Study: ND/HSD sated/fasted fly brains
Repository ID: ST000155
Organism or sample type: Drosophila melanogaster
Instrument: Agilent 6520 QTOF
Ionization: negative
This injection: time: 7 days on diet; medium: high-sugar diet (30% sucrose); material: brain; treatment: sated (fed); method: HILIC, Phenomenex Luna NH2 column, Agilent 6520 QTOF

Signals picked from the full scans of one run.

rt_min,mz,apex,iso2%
19.13,135.043,1.2e3,-
19.13,356.257,1.1e3,-
19.13,173.111,7.6e2,-
19.14,525.082,1.6e3,-
19.14,157.136,1.4e3,-
19.14,176.060,9.3e2,-
19.14,506.970,9.2e2,-
19.14,534.822,8.8e2,-
19.16,307.011,2.0e3,-
19.16,279.066,1.7e3,-
19.16,414.989,1.6e3,-
19.16,351.018,1.5e3,-
19.16,132.949,1.3e3,-
19.16,576.960,1.1e3,-
19.16,480.973,1.1e3,-
19.16,488.967,7.4e2,-
19.16,524.977,7.1e2,-
19.18,500.966,7.3e2,-
19.18,499.975,7.2e2,-
19.18,427.991,6.9e2,-
19.19,326.962,1.4e3,-
19.19,208.940,1.4e3,-
19.19,516.992,1.1e3,-
19.19,114.024,1.1e3,-
19.19,492.958,9.9e2,-
19.19,384.980,7.4e2,-
19.23,234.927,1.8e3,-
19.23,255.237,1.1e3,-
19.23,314.971,1.0e3,-
19.23,150.939,9.0e2,-
19.23,356.992,6.9e2,-
19.26,628.059,1.8e3,-
19.26,338.898,1.6e3,-
19.26,397.869,1.4e3,-
19.26,414.881,1.2e3,-
19.26,518.853,1.1e3,-
19.26,476.841,9.7e2,-
19.26,363.012,8.6e2,-
19.26,644.034,7.0e2,-
19.28,348.909,2.4e3,-
19.28,426.889,1.9e3,-
19.28,274.896,1.9e3,-
19.28,409.195,1.9e3,-
19.28,118.949,1.4e3,-
19.28,456.839,1.3e3,-
19.28,132.942,1.3e3,-
19.28,578.822,1.1e3,-
19.28,334.866,1.0e3,-
19.28,112.943,7.5e2,-
19.29,274.890,1.6e3,-
19.29,118.943,1.3e3,-
19.29,475.844,1.2e3,-
19.29,412.827,1.2e3,-
19.29,312.901,9.9e2,-
19.29,353.855,8.3e2,-
19.29,196.905,7.6e2,-
19.29,517.856,7.3e2,-
19.29,302.535,7.1e2,-
19.31,337.899,2.2e3,-
19.31,352.860,1.9e3,-
19.31,414.873,1.2e3,-
19.31,430.836,8.6e2,-
19.31,439.879,6.9e2,-
19.31,504.858,6.8e2,-
19.33,335.904,2.0e3,-
19.33,365.929,9.6e2,-
19.33,115.004,8.6e2,-
19.33,270.881,7.7e2,-
19.33,311.900,7.5e2,-
19.33,59.015,7.2e2,-
19.34,444.904,1.9e3,-
19.34,214.914,1.1e3,-
19.34,176.045,1.0e3,-
19.34,473.845,8.3e2,-
19.34,437.217,7.7e2,-
19.34,114.928,7.1e2,-
19.36,155.948,2.1e3,-
19.36,133.015,2.0e3,-
19.36,198.955,1.7e3,-
19.36,395.871,1.4e3,-
19.36,340.930,9.7e2,-
19.36,259.924,8.8e2,-
19.36,393.061,7.3e2,-
19.38,234.923,1.8e3,-
19.38,156.947,1.7e3,-
19.38,210.919,1.6e3,-
19.38,587.030,1.3e3,-
19.38,287.953,1.2e3,-
19.38,171.065,1.1e3,-
19.38,134.973,9.2e2,-
19.39,208.935,1.7e3,-
19.39,132.937,1.4e3,-
19.39,192.904,1.3e3,-
19.39,257.925,1.2e3,-
19.39,294.889,1.1e3,-
19.39,418.907,9.6e2,-
19.39,364.890,8.5e2,-
19.39,176.984,8.4e2,-
19.39,176.930,7.9e2,-
19.41,233.925,1.7e3,-
19.41,333.030,1.2e3,-
19.41,255.234,1.1e3,-
19.41,413.311,9.8e2,-
19.41,260.922,6.8e2,-
19.43,286.913,2.5e3,-
19.43,1030.011,1.8e3,-
19.43,157.123,1.6e3,-
19.43,138.940,1.2e3,-
19.43,141.016,8.7e2,-
19.43,1034.989,7.2e2,-
19.44,194.936,1.8e3,-
19.44,534.811,1.2e3,-
19.44,456.831,1.1e3,-
19.44,442.870,8.4e2,-
19.46,306.078,2.0e3,-
19.46,248.973,1.1e3,-
19.46,270.884,1.1e3,-
19.46,134.971,7.5e2,-
19.48,664.117,1.1e3,-
19.49,784.148,1.8e3,-
19.49,597.997,1.3e3,-
19.49,657.963,1.3e3,-
19.49,675.971,9.4e2,-
19.51,406.021,2.6e3,-
19.51,708.138,1.9e3,-
19.51,383.055,1.6e3,-
19.51,561.978,1.6e3,-
19.51,134.048,1.4e3,-
19.51,715.100,9.2e2,-
19.51,691.967,7.8e2,-
19.53,211.003,7.9e2,-
19.54,112.938,2.3e3,-
19.54,294.882,1.4e3,-
19.56,481.988,1.5e3,-
19.56,156.942,1.2e3,-
19.56,372.860,1.0e3,-
19.58,512.080,1.1e3,-
19.59,143.012,8.6e2,-
19.61,150.934,7.6e2,-
19.63,353.027,1.2e3,-
19.63,1086.019,8.7e2,-
19.63,1062.023,8.1e2,-
19.63,958.977,7.6e2,-
19.64,202.973,1.4e3,-
19.64,256.895,1.4e3,-
19.64,323.198,1.3e3,-
19.66,369.000,9.0e2,-
19.68,365.164,1.5e3,-
19.68,300.951,7.8e2,-
19.76,196.931,1.2e3,-
19.76,372.846,9.1e2,-
19.78,171.139,7.3e2,-
19.78,1086.022,6.8e2,-
19.79,123.037,1.2e3,-
19.83,355.125,1.0e3,-
19.83,280.910,7.0e2,-
19.84,276.895,1.3e3,-
19.84,512.785,8.0e2,-
19.86,214.894,9.4e2,-
19.86,454.829,9.1e2,-
19.88,396.849,8.6e2,-
19.89,175.947,2.3e3,-
19.91,196.929,1.6e3,-
19.91,358.882,1.3e3,-
19.91,572.764,9.4e2,-
19.91,393.197,9.2e2,-
19.93,96.970,2.1e3,-
19.93,352.857,1.9e3,-
19.93,394.846,1.8e3,-
19.93,436.814,1.5e3,-
19.93,118.952,1.1e3,-
19.93,454.820,1.1e3,-
19.93,310.895,9.1e2,-
19.93,315.882,8.9e2,-
19.94,78.960,2.7e3,-
19.94,356.853,2.4e3,-
19.94,156.939,2.4e3,-
19.94,214.938,1.9e3,-
19.94,452.822,1.3e3,-
19.94,276.891,1.2e3,-
19.94,316.878,1.0e3,-
19.94,253.925,1.0e3,-
19.94,298.876,9.1e2,-
19.94,260.912,8.4e2,-
19.94,418.857,7.9e2,-
19.96,278.919,9.8e2,-
19.96,528.812,6.9e2,-
19.98,478.822,9.8e2,-
19.99,256.897,1.9e3,-
19.99,235.914,1.8e3,-
19.99,514.787,1.1e3,-
19.99,373.856,1.0e3,-
19.99,141.016,7.0e2,-
20.01,398.854,2.3e3,-
20.01,392.857,2.1e3,-
20.01,554.808,1.1e3,-
20.01,546.822,8.1e2,-
20.01,564.834,7.0e2,-
20.03,450.835,2.2e3,-
20.03,512.791,1.6e3,-
